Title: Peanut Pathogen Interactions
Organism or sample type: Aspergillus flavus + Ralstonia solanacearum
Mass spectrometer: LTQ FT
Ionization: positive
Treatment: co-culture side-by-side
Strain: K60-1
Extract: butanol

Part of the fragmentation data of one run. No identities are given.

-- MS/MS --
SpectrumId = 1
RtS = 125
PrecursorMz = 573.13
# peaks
    381.1890, 3.8
    408.1147, 30.2
    409.0653, 100.0
    451.0677, 2.3
    554.1342, 31.2
    555.1586, 9.4

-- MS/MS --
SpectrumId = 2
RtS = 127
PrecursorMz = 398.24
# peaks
    282.0422, 20.9
    313.2213, 21.9
    315.2015, 65.2
    323.9844, 33.7
    338.1044, 31.0
    341.9637, 22.5
    352.2570, 31.2
    354.0048, 34.5
    356.0715, 34.8
    379.4085, 18.1
    380.1454, 100.0
    381.1624, 22.9
    382.2422, 52.0
    383.2456, 80.1

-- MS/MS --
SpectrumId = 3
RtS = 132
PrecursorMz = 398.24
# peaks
    210.0699, 10.7
    285.1919, 10.3
    315.1595, 42.4
    323.9232, 33.8
    329.9722, 10.0
    337.9856, 11.2
    340.1517, 10.5
    352.0403, 21.8
    353.8333, 30.0
    356.0501, 29.4
    370.0005, 19.9
    380.1804, 100.0
    382.2333, 39.2
    383.1861, 52.9

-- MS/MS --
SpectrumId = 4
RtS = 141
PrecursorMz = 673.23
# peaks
    509.1594, 17.5
    510.1071, 49.4
    511.1565, 16.0
    529.9065, 26.6
    553.0811, 18.2
    626.0056, 17.2
    628.2384, 22.9
    629.2784, 18.2
    635.2776, 24.3
    636.2636, 36.6
    637.2003, 26.2
    654.2344, 100.0
    655.2462, 80.4
    663.5124, 16.8

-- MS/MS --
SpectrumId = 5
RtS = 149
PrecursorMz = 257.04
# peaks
    122.9777, 12.5
    184.0489, 13.4
    185.0394, 14.0
    196.2330, 13.4
    197.1691, 36.6
    198.0452, 8.8
    210.2113, 5.3
    211.1265, 13.2
    213.0945, 5.4
    215.1091, 15.1
    228.9232, 18.9
    238.1573, 25.0
    239.0442, 100.0
    240.0852, 30.9

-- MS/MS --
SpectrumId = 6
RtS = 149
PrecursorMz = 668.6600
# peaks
    435.2186, 13.7
    507.2581, 12.6
    527.2349, 42.5
    551.2986, 19.1
    609.2693, 13.0
    621.9504, 12.0
    623.3881, 24.1
    624.3093, 30.9
    633.2728, 14.6
    635.3403, 100.0
    636.3684, 33.1
    649.4097, 80.6
    650.2725, 80.7
    651.2675, 48.6

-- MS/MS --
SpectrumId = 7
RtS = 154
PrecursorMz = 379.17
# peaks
    183.9152, 19.1
    210.1463, 22.2
    211.0927, 14.8
    293.1425, 14.7
    294.1443, 58.8
    295.1509, 98.5
    302.1311, 12.9
    303.1207, 42.3
    304.1286, 100.0
    333.0438, 11.1
    335.1925, 14.3
    347.3300, 30.9
    360.1539, 72.9
    361.0809, 69.3

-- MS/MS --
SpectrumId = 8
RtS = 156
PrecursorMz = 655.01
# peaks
    510.1354, 7.1
    512.0452, 5.7
    567.2694, 5.5
    593.9972, 7.1
    595.2971, 13.8
    596.2618, 7.5
    597.2310, 8.0
    609.2296, 5.8
    610.2060, 13.2
    611.2999, 14.1
    618.1674, 5.5
    635.7209, 9.2
    636.3590, 100.0
    637.3170, 30.2

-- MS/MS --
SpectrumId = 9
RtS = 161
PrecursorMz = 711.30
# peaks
    551.2768, 10.5
    552.4128, 10.8
    595.3612, 14.2
    625.3917, 9.3
    636.3778, 20.4
    651.1774, 18.2
    665.3820, 10.4
    666.4198, 9.9
    667.2571, 31.1
    675.2343, 9.9
    679.3974, 100.0
    680.3160, 9.0
    692.4985, 49.7
    693.3599, 74.6

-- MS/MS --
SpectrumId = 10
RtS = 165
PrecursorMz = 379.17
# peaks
    184.0082, 11.4
    210.0548, 18.3
    211.0529, 16.4
    217.1278, 10.0
    293.1282, 12.2
    294.1413, 54.0
    295.1510, 88.2
    302.1595, 11.1
    303.1244, 34.6
    304.1387, 100.0
    335.1116, 16.5
    347.2309, 31.4
    360.2105, 63.4
    361.1157, 57.3

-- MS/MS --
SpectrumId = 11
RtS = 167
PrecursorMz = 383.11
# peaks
    221.0965, 9.5
    233.0551, 18.7
    268.1138, 9.0
    297.0676, 9.3
    311.1329, 20.1
    323.0781, 14.9
    336.1498, 9.8
    337.0562, 29.6
    339.0734, 20.5
    347.0998, 8.4
    355.0427, 19.0
    364.4180, 21.9
    365.0895, 100.0
    366.1610, 17.5

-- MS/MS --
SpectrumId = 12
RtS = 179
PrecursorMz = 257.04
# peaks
    87.9338, 14.3
    184.2052, 11.8
    185.0609, 12.0
    196.0708, 10.6
    197.0521, 34.5
    198.0339, 9.6
    209.9067, 11.6
    211.0934, 15.7
    214.0901, 9.0
    215.0003, 16.0
    229.0132, 17.8
    238.0323, 21.0
    239.0151, 100.0
    240.0990, 34.1

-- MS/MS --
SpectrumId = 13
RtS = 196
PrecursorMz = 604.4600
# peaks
    375.2828, 22.5
    393.2208, 23.6
    419.2129, 47.9
    462.1196, 18.7
    463.1493, 27.1
    503.1568, 18.6
    545.2387, 24.2
    558.1074, 35.4
    559.2605, 43.1
    560.2157, 40.4
    561.3012, 89.6
    585.4103, 90.4
    586.2726, 100.0
    587.3068, 47.4

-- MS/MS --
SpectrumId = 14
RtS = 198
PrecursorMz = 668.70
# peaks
    507.2617, 14.7
    525.7086, 22.3
    527.1459, 68.9
    549.0269, 17.3
    551.2421, 21.2
    621.9401, 14.6
    623.2505, 16.7
    624.2498, 24.9
    633.3474, 16.3
    635.3361, 100.0
    636.3779, 42.8
    649.4101, 58.9
    650.2561, 74.5
    651.3190, 51.3

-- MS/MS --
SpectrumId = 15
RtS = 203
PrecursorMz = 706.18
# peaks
    425.1846, 18.5
    451.0956, 21.2
    463.1864, 21.2
    507.2697, 24.5
    547.2681, 40.2
    591.2306, 25.2
    599.2331, 28.3
    647.5332, 15.4
    661.3126, 50.4
    662.2865, 28.1
    663.4025, 55.7
    664.3873, 23.5
    687.2872, 100.0
    688.3112, 66.1

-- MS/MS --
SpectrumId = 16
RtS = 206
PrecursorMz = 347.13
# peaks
    140.1149, 7.0
    184.9404, 80.8
    203.0766, 7.3
    261.1557, 20.7
    275.1409, 5.6
    278.9392, 6.4
    287.0285, 14.7
    301.1973, 7.8
    302.3646, 6.9
    303.1407, 19.3
    319.1554, 9.3
    328.3206, 14.4
    329.0881, 100.0
    330.1594, 8.3

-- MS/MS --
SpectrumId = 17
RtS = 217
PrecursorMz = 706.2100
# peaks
    425.1909, 24.0
    451.1678, 31.8
    463.3688, 24.6
    507.3790, 49.9
    547.3661, 60.1
    591.4469, 28.6
    599.0891, 28.3
    631.4011, 25.9
    645.4603, 23.2
    661.3325, 55.8
    662.4067, 38.1
    663.3755, 68.5
    687.2848, 100.0
    688.2955, 98.1

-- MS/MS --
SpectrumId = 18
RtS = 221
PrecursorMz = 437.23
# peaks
    219.0679, 36.0
    275.1745, 25.7
    303.0829, 81.5
    305.1946, 9.4
    337.1934, 8.5
    363.2386, 9.7
    376.2193, 11.8
    377.2011, 8.1
    391.1330, 19.2
    393.1772, 44.3
    407.1978, 8.4
    418.3253, 49.3
    419.1635, 100.0
    420.1892, 7.3

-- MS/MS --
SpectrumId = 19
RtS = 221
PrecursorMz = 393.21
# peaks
    159.0193, 4.1
    212.9070, 5.6
    261.0942, 4.3
    281.1958, 8.7
    289.0590, 5.6
    305.1845, 4.3
    307.0806, 4.6
    309.2827, 5.5
    333.1682, 4.2
    347.2032, 11.5
    349.1318, 42.2
    357.1947, 6.7
    375.1816, 100.0
    376.2758, 16.8

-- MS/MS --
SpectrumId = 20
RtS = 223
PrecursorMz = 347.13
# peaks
    140.0907, 6.4
    184.9342, 85.4
    203.0792, 5.8
    261.1306, 21.7
    287.1155, 13.6
    291.0704, 4.4
    301.0531, 9.0
    303.1859, 19.5
    317.1736, 6.3
    318.6893, 5.7
    319.2898, 7.2
    328.3942, 11.9
    329.1213, 100.0
    330.1191, 9.5

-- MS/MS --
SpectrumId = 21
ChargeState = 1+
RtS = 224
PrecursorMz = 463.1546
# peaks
    247.1102, 35.5
    303.2161, 26.1
    345.9899, 37.8
    346.9930, 22.1
    349.1663, 48.6
    361.0941, 30.2
    393.2154, 50.7
    405.0748, 33.0
    419.1152, 59.1
    420.1739, 25.6
    421.1541, 71.6
    423.1941, 23.9
    446.1839, 62.9
    447.1406, 100.0

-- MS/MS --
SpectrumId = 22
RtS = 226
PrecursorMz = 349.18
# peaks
    159.0091, 9.0
    233.0163, 7.1
    240.0272, 13.0
    261.1601, 9.6
    263.1231, 5.8
    272.9454, 27.9
    289.1326, 8.6
    293.2466, 19.9
    303.1893, 13.7
    305.0374, 39.1
    306.1602, 6.9
    321.0092, 7.9
    330.2796, 19.7
    331.0789, 100.0

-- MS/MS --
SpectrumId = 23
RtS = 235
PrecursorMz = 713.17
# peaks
    596.3505, 11.9
    625.1942, 12.4
    641.4753, 11.7
    652.4857, 14.9
    653.2485, 10.8
    655.3024, 9.6
    667.5196, 9.9
    668.2795, 26.6
    669.2494, 26.6
    677.4329, 18.9
    680.4143, 62.9
    681.3359, 17.6
    694.3656, 68.1
    695.3197, 100.0

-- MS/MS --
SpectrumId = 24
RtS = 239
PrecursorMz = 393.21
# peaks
    175.0143, 3.4
    213.0495, 3.3
    260.9857, 4.1
    281.1192, 16.6
    288.9841, 3.9
    305.1502, 5.5
    309.2749, 5.3
    331.0901, 3.8
    332.9946, 5.2
    347.1682, 12.0
    349.1055, 47.4
    357.1311, 8.5
    375.1679, 100.0
    376.2181, 21.1

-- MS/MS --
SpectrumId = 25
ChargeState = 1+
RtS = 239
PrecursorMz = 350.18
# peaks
    206.1154, 14.6
    230.1541, 10.2
    249.0250, 13.2
    276.1285, 18.7
    282.0926, 14.1
    290.0782, 10.7
    293.1431, 40.7
    294.1553, 11.4
    304.2424, 19.0
    305.1492, 63.2
    306.0996, 32.6
    331.1048, 95.2
    332.0837, 100.0
    341.0143, 10.1

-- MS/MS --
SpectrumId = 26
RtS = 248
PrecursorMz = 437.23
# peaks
    219.0432, 37.4
    275.1483, 30.2
    303.0892, 84.2
    305.0098, 7.7
    363.1421, 13.3
    376.1137, 8.8
    377.1324, 11.4
    381.0954, 9.2
    391.1656, 14.2
    392.1568, 7.4
    393.1873, 54.1
    407.1416, 8.8
    418.3332, 42.9
    419.1711, 100.0

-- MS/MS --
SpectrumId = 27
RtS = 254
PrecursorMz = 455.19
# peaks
    331.1248, 9.0
    351.1046, 2.8
    367.1042, 32.6
    375.1700, 3.2
    395.0562, 3.3
    408.1515, 2.9
    408.9952, 4.6
    410.3752, 3.4
    411.1265, 5.4
    419.2074, 100.0
    420.1712, 7.3
    436.1507, 14.2
    437.1073, 20.0
    438.0912, 2.7

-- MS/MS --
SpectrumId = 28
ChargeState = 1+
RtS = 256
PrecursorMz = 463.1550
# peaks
    247.0843, 29.6
    346.0288, 45.0
    349.1422, 32.8
    361.0074, 25.7
    389.8941, 22.8
    391.0287, 20.1
    393.1937, 44.9
    405.1267, 26.6
    419.2285, 49.8
    420.1703, 18.8
    421.1698, 76.2
    423.1003, 19.0
    446.1591, 54.4
    447.1398, 100.0

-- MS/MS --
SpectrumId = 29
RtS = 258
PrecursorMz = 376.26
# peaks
    159.0311, 3.1
    209.0556, 24.6
    210.0578, 4.4
    219.0915, 2.9
    275.1299, 7.1
    292.3662, 15.7
    293.1806, 88.4
    302.1492, 100.0
    316.0060, 3.6
    358.1640, 37.6

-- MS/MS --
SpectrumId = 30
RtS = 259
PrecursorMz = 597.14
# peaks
    463.2683, 15.8
    481.2706, 39.0
    482.3089, 16.2
    507.2990, 16.7
    509.1646, 16.1
    525.2810, 20.5
    533.1702, 17.4
    537.2448, 27.1
    551.2218, 34.9
    552.2232, 50.6
    553.2073, 26.5
    561.3053, 29.6
    578.3233, 100.0
    579.2410, 43.6

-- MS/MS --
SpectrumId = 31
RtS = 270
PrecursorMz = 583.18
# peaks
    421.2139, 8.8
    437.1962, 6.0
    459.1375, 5.9
    481.2671, 5.8
    495.1871, 27.3
    507.1429, 11.8
    525.2644, 17.8
    537.2216, 6.5
    538.2247, 19.5
    539.2023, 17.8
    546.4220, 6.8
    547.2623, 100.0
    564.2388, 37.8
    565.2227, 34.0

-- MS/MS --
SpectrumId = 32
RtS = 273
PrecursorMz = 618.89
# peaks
    375.1810, 18.9
    378.0789, 13.1
    419.2030, 75.6
    432.2304, 17.5
    503.2355, 30.7
    531.3623, 20.9
    573.3038, 18.6
    574.2349, 29.9
    575.2385, 41.6
    577.2917, 25.9
    582.0656, 17.2
    587.3481, 12.5
    600.1870, 100.0
    601.2076, 57.0

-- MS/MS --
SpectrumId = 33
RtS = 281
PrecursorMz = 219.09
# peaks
    119.9095, 6.8
    135.0511, 7.1
    149.0872, 5.8
    158.9532, 100.0
    160.9813, 17.7
    172.9874, 49.1
    174.9744, 38.2
    176.9936, 39.5
    188.9580, 7.3
    190.9427, 20.8
    193.2135, 8.2
    200.2540, 14.9
    200.8800, 85.6
    203.0585, 8.6

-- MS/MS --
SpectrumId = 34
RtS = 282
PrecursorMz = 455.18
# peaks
    331.1189, 8.8
    351.0774, 2.2
    367.1392, 30.7
    368.1165, 2.1
    375.3204, 2.8
    395.0359, 2.9
    409.1195, 2.7
    410.2839, 2.4
    411.1278, 5.6
    419.2023, 100.0
    420.2137, 8.1
    436.2517, 15.2
    437.1908, 18.3
    438.0854, 2.5

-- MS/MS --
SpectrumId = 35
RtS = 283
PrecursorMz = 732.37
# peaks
    419.1989, 17.1
    503.0210, 14.1
    547.3907, 28.2
    569.2358, 26.1
    570.3468, 13.6
    645.3433, 23.0
    687.3364, 21.1
    688.2715, 24.6
    695.3368, 16.3
    697.4125, 15.2
    713.3643, 59.5
    714.4164, 100.0
    715.3688, 14.8
    722.6644, 16.1

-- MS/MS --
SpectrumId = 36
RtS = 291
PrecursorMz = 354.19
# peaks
    176.9557, 7.3
    178.0388, 7.4
    280.0582, 9.3
    281.1493, 5.5
    282.1102, 7.2
    283.1163, 18.3
    307.1647, 9.7
    308.0677, 15.8
    309.1267, 6.3
    310.0344, 12.2
    326.0167, 7.6
    335.1612, 26.7
    336.0463, 100.0
    337.1003, 8.6

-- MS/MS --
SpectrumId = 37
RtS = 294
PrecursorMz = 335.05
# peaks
    159.0071, 99.4
    193.9980, 8.4
    246.8954, 60.8
    275.1098, 14.1
    279.0957, 11.9
    289.0610, 20.3
    290.9943, 22.4
    303.0950, 23.4
    306.0393, 72.7
    307.0137, 100.0
    316.1428, 19.4
    317.0993, 75.8
    318.1332, 8.0
    319.9967, 73.3

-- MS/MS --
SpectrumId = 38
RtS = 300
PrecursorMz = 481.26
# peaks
    305.1432, 9.7
    349.1512, 10.5
    365.1191, 12.8
    377.0174, 13.0
    393.1662, 11.6
    394.2085, 9.8
    407.0819, 11.0
    420.2258, 18.0
    421.0409, 14.3
    435.1044, 13.9
    436.1899, 21.5
    437.2073, 72.1
    462.1743, 48.1
    463.1628, 100.0

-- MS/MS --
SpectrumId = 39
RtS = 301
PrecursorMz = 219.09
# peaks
    136.0033, 13.4
    158.8898, 100.0
    160.8822, 15.1
    163.0096, 18.5
    173.0027, 39.9
    174.9639, 54.4
    177.0302, 35.9
    188.9653, 17.7
    191.0311, 49.8
    192.0471, 8.9
    199.8846, 10.1
    200.9766, 94.0
    203.1514, 8.6
    204.0844, 8.0

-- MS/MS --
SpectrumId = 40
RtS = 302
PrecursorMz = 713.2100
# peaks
    479.2794, 9.1
    481.3364, 8.8
    625.2897, 18.3
    641.3347, 15.0
    652.2983, 10.6
    655.3122, 13.9
    666.5582, 9.7
    668.3526, 22.9
    669.2806, 26.1
    677.2114, 24.7
    680.3409, 97.4
    681.4174, 13.3
    694.3531, 74.2
    695.2633, 100.0

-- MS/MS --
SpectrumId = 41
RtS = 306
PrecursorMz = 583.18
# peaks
    421.2177, 8.1
    459.2429, 6.5
    463.3538, 5.0
    495.1569, 22.0
    507.3080, 8.9
    523.2040, 6.6
    525.2730, 12.7
    538.2496, 17.7
    539.2473, 19.3
    547.1938, 100.0
    548.2283, 7.3
    552.2010, 4.6
    564.1899, 32.8
    565.2122, 30.3

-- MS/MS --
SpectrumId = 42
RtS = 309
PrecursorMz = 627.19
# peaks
    437.3263, 5.7
    503.2820, 7.4
    507.0693, 6.8
    539.2474, 23.5
    551.2628, 8.6
    569.2898, 12.9
    581.1705, 5.0
    582.2089, 17.1
    583.2061, 14.1
    590.5768, 11.2
    591.3081, 100.0
    592.3362, 7.9
    608.2640, 42.7
    609.1992, 33.1

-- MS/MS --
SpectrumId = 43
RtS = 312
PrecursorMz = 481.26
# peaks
    305.1234, 11.9
    365.0493, 20.3
    376.1183, 11.4
    407.1686, 11.3
    419.2290, 11.5
    420.1347, 19.1
    421.1761, 13.8
    435.0762, 21.9
    436.1676, 24.5
    437.1960, 74.9
    438.3032, 13.9
    462.1855, 53.9
    463.1859, 100.0
    464.1838, 12.3

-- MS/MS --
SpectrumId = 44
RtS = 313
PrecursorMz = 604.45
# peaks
    375.2004, 22.0
    419.2561, 71.8
    459.2509, 21.0
    463.3034, 25.2
    503.2022, 23.7
    517.1992, 20.9
    545.3647, 29.2
    558.1882, 27.9
    559.2295, 45.9
    560.2141, 29.5
    561.2701, 100.0
    585.2673, 74.6
    586.2120, 97.9
    587.1578, 49.2

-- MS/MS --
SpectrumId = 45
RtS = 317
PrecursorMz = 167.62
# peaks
    94.9379, 100.0
    95.8709, 5.3
    97.9364, 7.1
    98.9504, 7.6
    102.9618, 3.4
    112.0439, 7.0
    121.0147, 58.9
    123.0401, 34.6
    124.0151, 24.7
    124.9606, 7.6
    140.0124, 7.6
    149.0054, 44.3
    150.0309, 13.0
    156.8468, 11.5

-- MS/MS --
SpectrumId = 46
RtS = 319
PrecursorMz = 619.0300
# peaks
    378.1359, 14.9
    419.1830, 90.9
    432.0753, 19.4
    463.3058, 14.8
    503.2628, 25.9
    531.3429, 27.5
    572.1816, 18.7
    573.3621, 11.4
    574.2434, 23.7
    575.2643, 40.1
    577.4235, 21.1
    582.2544, 21.0
    600.2153, 100.0
    601.1881, 64.2

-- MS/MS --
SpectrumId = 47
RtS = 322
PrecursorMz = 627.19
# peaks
    503.2462, 8.8
    506.9445, 7.9
    511.1306, 6.7
    539.2081, 29.7
    551.3350, 6.4
    569.2814, 11.9
    581.2277, 6.1
    582.2052, 17.0
    583.1921, 18.1
    590.4010, 8.1
    591.3038, 100.0
    592.2748, 13.2
    608.2444, 44.4
    609.1938, 31.2

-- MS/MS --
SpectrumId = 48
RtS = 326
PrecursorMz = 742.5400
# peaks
    463.2877, 9.9
    464.3244, 4.8
    500.2388, 9.3
    502.2639, 10.6
    518.2167, 5.0
    655.3956, 4.1
    680.4574, 4.0
    683.3923, 5.8
    696.1278, 4.3
    698.2916, 11.3
    710.4647, 4.8
    723.3831, 48.9
    724.3422, 100.0
    725.3665, 9.5

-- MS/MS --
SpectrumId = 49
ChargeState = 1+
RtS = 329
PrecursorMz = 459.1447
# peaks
    305.1509, 13.0
    331.1284, 26.0
    373.1670, 13.7
    375.0653, 12.8
    386.1572, 17.5
    393.0407, 13.1
    401.0751, 16.8
    414.2326, 39.4
    415.1919, 22.0
    416.1904, 27.2
    417.1728, 29.3
    425.1665, 21.5
    442.2682, 100.0
    443.1796, 97.5

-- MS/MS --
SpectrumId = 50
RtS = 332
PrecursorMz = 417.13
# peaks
    278.1965, 15.2
    287.1202, 11.7
    291.0623, 11.2
    303.1748, 13.9
    304.1399, 15.7
    328.1844, 14.6
    329.1175, 15.3
    357.0372, 12.5
    371.1607, 14.2
    372.1538, 13.0
    373.0549, 25.4
    398.1878, 68.1
    399.0514, 100.0
    400.0669, 14.3

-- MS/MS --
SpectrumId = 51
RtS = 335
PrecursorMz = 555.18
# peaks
    391.2578, 35.4
    393.2609, 68.5
    408.2622, 31.1
    409.1830, 65.8
    482.4442, 10.7
    494.2112, 8.0
    495.1816, 9.2
    508.3138, 12.7
    510.2293, 35.7
    511.1920, 13.0
    518.5202, 12.4
    526.3232, 16.9
    536.2116, 60.1
    537.1803, 100.0

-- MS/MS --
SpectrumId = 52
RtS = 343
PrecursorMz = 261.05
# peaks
    122.9857, 13.1
    128.8902, 32.8
    138.9581, 25.6
    148.0642, 14.7
    148.9897, 15.6
    188.1328, 20.7
    200.9084, 94.8
    215.0903, 16.3
    217.0348, 18.5
    218.9717, 52.9
    233.0094, 29.0
    242.2342, 39.6
    243.0629, 100.0
    244.1313, 30.9

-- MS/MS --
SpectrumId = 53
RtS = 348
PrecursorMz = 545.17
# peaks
    375.2186, 8.9
    419.2033, 12.9
    420.2154, 6.9
    455.1867, 7.8
    456.1714, 25.5
    457.1848, 25.2
    500.2295, 11.7
    501.1767, 11.2
    503.4181, 16.5
    507.2947, 74.6
    508.3069, 100.0
    509.2986, 15.0
    526.2198, 40.8
    527.2307, 20.6

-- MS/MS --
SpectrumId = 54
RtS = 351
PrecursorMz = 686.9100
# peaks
    375.2637, 12.1
    437.2069, 13.1
    523.3417, 10.3
    525.2964, 35.6
    599.4161, 12.6
    614.2756, 11.0
    627.2095, 11.5
    641.4065, 10.6
    642.3055, 29.3
    643.2664, 23.0
    650.2564, 20.8
    651.3149, 13.9
    668.2280, 63.3
    669.2664, 100.0

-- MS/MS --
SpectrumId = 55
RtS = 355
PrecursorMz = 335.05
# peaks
    159.0162, 100.0
    246.8858, 52.4
    260.9817, 8.0
    275.0433, 12.7
    277.0449, 9.0
    279.0394, 11.0
    289.0206, 17.8
    290.9767, 17.9
    303.1217, 27.4
    306.0493, 65.4
    307.0255, 89.5
    316.1465, 23.7
    317.1179, 75.2
    320.0269, 60.0

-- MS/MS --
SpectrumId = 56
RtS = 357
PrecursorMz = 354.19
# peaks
    148.9109, 5.6
    178.0229, 6.9
    242.1215, 5.3
    280.0606, 9.4
    282.1292, 6.9
    283.1451, 17.4
    307.1160, 7.7
    308.0141, 14.3
    309.2487, 6.8
    310.0610, 10.4
    322.1203, 6.8
    326.0917, 7.5
    335.1387, 26.5
    336.0567, 100.0

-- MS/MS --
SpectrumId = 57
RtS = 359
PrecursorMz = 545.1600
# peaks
    375.1530, 13.4
    419.2353, 13.1
    420.2506, 8.9
    455.2850, 8.2
    456.2325, 22.9
    457.2589, 33.6
    500.2506, 13.6
    501.1694, 15.2
    503.3174, 26.2
    507.2434, 92.9
    508.2624, 100.0
    509.2280, 17.4
    526.1965, 42.9
    527.2186, 30.8

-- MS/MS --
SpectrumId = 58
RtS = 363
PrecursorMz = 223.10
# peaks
    106.8897, 5.4
    135.0063, 4.9
    136.9671, 10.5
    167.0329, 14.2
    177.1017, 92.5
    178.9393, 15.5
    180.9946, 41.6
    191.0610, 9.8
    194.9765, 12.3
    198.9100, 6.0
    204.9092, 100.0
    205.9124, 10.2
    207.0549, 39.5
    209.1423, 8.2

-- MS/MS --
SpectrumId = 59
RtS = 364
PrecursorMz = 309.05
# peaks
    184.9464, 100.0
    202.9717, 24.6
    223.0538, 15.5
    225.9546, 13.3
    237.0981, 10.6
    239.0694, 17.0
    240.9778, 13.8
    253.0484, 30.3
    263.0059, 19.6
    264.9660, 15.9
    278.9631, 36.7
    279.9495, 18.6
    281.0839, 13.4
    291.0203, 25.8

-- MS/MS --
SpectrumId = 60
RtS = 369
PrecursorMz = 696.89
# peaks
    419.2657, 10.4
    479.2631, 5.0
    507.2878, 6.4
    508.2653, 10.1
    595.3464, 3.5
    609.2942, 5.0
    636.2657, 4.1
    637.3032, 3.9
    639.3693, 3.1
    652.3396, 7.2
    653.3954, 8.1
    664.3357, 3.0
    678.2790, 21.2
    679.3746, 100.0
